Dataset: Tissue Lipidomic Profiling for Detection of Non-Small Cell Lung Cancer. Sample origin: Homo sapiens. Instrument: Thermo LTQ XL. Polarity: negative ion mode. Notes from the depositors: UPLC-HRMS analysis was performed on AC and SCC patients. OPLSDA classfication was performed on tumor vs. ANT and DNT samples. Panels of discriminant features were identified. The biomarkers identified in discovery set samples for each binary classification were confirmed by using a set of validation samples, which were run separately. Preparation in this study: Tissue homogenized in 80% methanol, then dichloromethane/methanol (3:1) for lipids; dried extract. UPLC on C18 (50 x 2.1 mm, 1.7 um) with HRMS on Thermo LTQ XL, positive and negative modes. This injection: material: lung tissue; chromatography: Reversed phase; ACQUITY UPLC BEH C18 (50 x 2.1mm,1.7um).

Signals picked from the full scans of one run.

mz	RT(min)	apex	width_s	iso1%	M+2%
206.0196	14.85	2.7e4	10	-	-
1032.7994	14.87	8.0e4	13	-	-
952.5198	14.87	4.1e4	10	76	-
840.6839	14.89	3.0e5	7	57	14
725.6840	14.89	9.3e4	10	30	-
191.0188	14.89	5.9e4	11	-	-
939.5130	14.89	3.6e4	8	-	-
866.7001	14.89	3.6e4	5	-	-
1039.7935	14.91	3.7e5	8	73	32
982.7835	14.91	1.2e5	12	63	-
204.9880	14.91	4.4e4	72	-	-
1013.7776	14.93	5.0e5	8	70	-
735.4777	14.93	1.6e5	11	77	-
987.7615	14.93	9.2e4	8	-	-
736.6813	14.93	4.4e4	11	62	-
768.7067	14.93	3.8e4	6	-	-
724.9108	14.93	2.7e4	61	-	-
710.4699	14.95	1.2e5	9	106	-
1016.8002	14.95	8.8e4	31	60	-
814.6678	14.95	5.0e4	8	52	-
460.3294	14.95	2.8e4	40	-	-
1130.8235	14.97	6.3e4	16	104	-
481.3313	14.97	4.5e4	32	-	-
844.7386	14.97	2.9e4	6	-	-
458.4207	14.97	2.9e4	29	-	-
1130.3203	14.97	2.8e4	11	-	-
238.8908	14.99	1.2e5	51	-	-
725.4835	14.99	8.2e4	6	-	-
748.4847	14.99	4.0e4	11	56	-
1054.8038	14.99	3.2e4	17	69	-
708.6862	15.03	3.0e4	7	-	-
736.4850	15.05	1.8e5	17	98	-
820.7389	15.05	6.2e4	8	60	-
846.7538	15.05	4.3e4	10	54	-
1131.8326	15.09	6.4e4	19	61	-
1013.8272	15.12	4.6e4	7	64	-
966.7896	15.12	4.5e4	13	66	-
750.6969	15.12	3.1e4	9	51	-
209.0094	15.14	4.1e4	60	-	-
711.9793	15.20	3.8e4	10	49	-
848.7694	15.22	3.9e4	7	-	-
724.9870	15.24	4.7e5	10	-	-
1041.8083	15.24	7.9e4	11	72	23
1010.8152	15.24	4.3e4	11	68	-
752.7128	15.26	2.8e4	6	-	-
737.4924	15.28	1.2e5	18	80	-
239.1280	15.34	2.6e4	73	-	-
1133.8582	15.36	6.1e4	10	74	34
1119.9129	15.40	3.7e4	16	78	-
1094.8979	15.40	3.1e4	16	-	-
1165.3618	15.42	3.0e4	6	-	-
1152.8580	15.42	2.6e4	5	-	-
1117.8620	15.44	5.9e4	9	84	-
176.9929	15.48	5.3e4	134	-	-
1091.8458	15.50	3.3e4	14	70	-
1092.9022	15.52	5.8e4	12	79	-
1066.8855	15.57	4.8e4	11	78	-
1135.8738	15.61	4.5e4	9	56	-
1163.8517	15.61	2.8e4	5	129	-
725.9951	15.63	2.8e5	12	-	-
735.4780	15.63	4.7e4	15	-	-
390.8696	15.63	3.5e4	23	-	-
1176.8605	15.63	3.2e4	9	138	-
723.4770	15.65	5.1e5	12	92	-
139.0055	15.65	1.8e5	13	7	-
738.5003	15.65	1.2e5	12	76	-
736.4852	15.67	9.5e4	13	78	-
725.4921	15.69	3.7e5	13	54	14
727.0017	15.69	1.2e5	9	-	-
1095.9091	15.69	1.0e5	16	68	28
1121.9240	15.69	1.0e5	11	82	26
739.5056	15.69	7.4e4	11	-	-
1119.8768	15.69	6.2e4	9	75	-
713.4926	15.69	5.3e4	10	66	-
1165.3623	15.69	4.9e4	11	123	-
712.4850	15.69	4.1e4	12	65	-
1151.8530	15.69	3.7e4	10	124	-
954.8487	15.69	3.7e4	16	60	-
710.4699	15.69	3.6e4	16	111	-
740.0091	15.69	3.0e4	11	-	-
191.0187	15.71	7.9e4	30	-	-
1093.8579	15.71	3.6e4	6	69	-
1069.8902	15.73	2.7e4	10	-	-
1120.9360	15.81	3.4e4	9	-	-
1094.9179	15.83	7.1e4	10	-	-
1089.8686	15.83	3.0e4	11	92	-
160.0138	15.91	6.6e4	164	-	-
204.9992	15.93	6.4e4	78	-	-
885.5495	15.93	3.2e4	38	-	-
930.8487	15.95	6.4e4	18	72	-
232.9302	15.95	5.2e4	36	-	-
223.0100	15.95	4.1e4	122	-	-
219.0149	15.95	2.8e4	74	-	-
139.0056	15.97	3.9e5	37	5	-
187.9407	15.97	3.4e5	41	-	-
723.4763	15.97	2.9e5	8	99	-
116.9269	15.97	1.9e5	72	-	-
265.1474	15.97	1.4e5	38	15	-
470.1511	15.97	8.5e4	13	21	-
188.0089	15.97	8.1e4	164	-	-
